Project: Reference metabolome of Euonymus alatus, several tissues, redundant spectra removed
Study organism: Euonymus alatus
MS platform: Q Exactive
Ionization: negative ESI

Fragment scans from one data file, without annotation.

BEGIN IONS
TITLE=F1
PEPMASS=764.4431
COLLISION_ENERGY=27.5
61.9883 100
END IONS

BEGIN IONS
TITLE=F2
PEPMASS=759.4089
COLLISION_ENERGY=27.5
277.2170 100
209.1178 61
227.1299 18
235.0826 14
759.4098 13
278.2203 11
253.0927 8
61.9882 7
79.9991 5
205.0309 4
END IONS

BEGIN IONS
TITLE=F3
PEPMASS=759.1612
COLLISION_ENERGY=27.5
116.9286 100
117.0194 23
73.0295 11
99.9259 11
117.9287 5
99.0089 2
END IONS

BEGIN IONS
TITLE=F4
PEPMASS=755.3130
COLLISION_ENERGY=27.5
163.0401 100
119.0503 93
325.0928 16
164.0435 5
593.1509 5
283.0246 4
120.0536 4
255.0295 3
284.0320 2
END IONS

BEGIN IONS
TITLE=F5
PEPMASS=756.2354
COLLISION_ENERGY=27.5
61.9883 100
121.0296 13
59.0138 7
END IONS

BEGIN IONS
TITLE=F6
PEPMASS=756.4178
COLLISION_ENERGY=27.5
61.9883 100
END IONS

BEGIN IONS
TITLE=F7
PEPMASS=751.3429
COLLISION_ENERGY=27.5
96.9601 100
96.9692 13
78.9591 9
79.9575 4
END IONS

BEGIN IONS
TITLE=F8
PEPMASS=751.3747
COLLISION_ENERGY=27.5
75.0087 100
397.1347 6
72.9931 3
277.2173 3
415.1456 2
END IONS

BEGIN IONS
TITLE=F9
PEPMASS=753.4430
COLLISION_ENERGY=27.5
197.1183 100
277.2171 55
59.0138 15
78.9591 7
253.0926 7
198.1220 6
278.2210 5
61.9882 5
433.2089 5
169.1230 2
END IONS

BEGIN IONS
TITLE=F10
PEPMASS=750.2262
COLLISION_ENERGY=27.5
61.9883 100
59.0138 2
617.2057 2
END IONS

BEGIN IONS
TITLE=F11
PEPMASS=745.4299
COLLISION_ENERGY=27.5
61.9882 100
213.1490 38
281.2442 33
392.8776 29
618.2542 27
321.8699 25
52.0300 21
END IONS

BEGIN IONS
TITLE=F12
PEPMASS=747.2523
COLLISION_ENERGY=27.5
59.0138 100
614.2016 75
747.2519 50
615.2036 22
526.1500 13
512.1320 10
646.1913 10
687.2294 6
527.1573 5
473.1832 3
END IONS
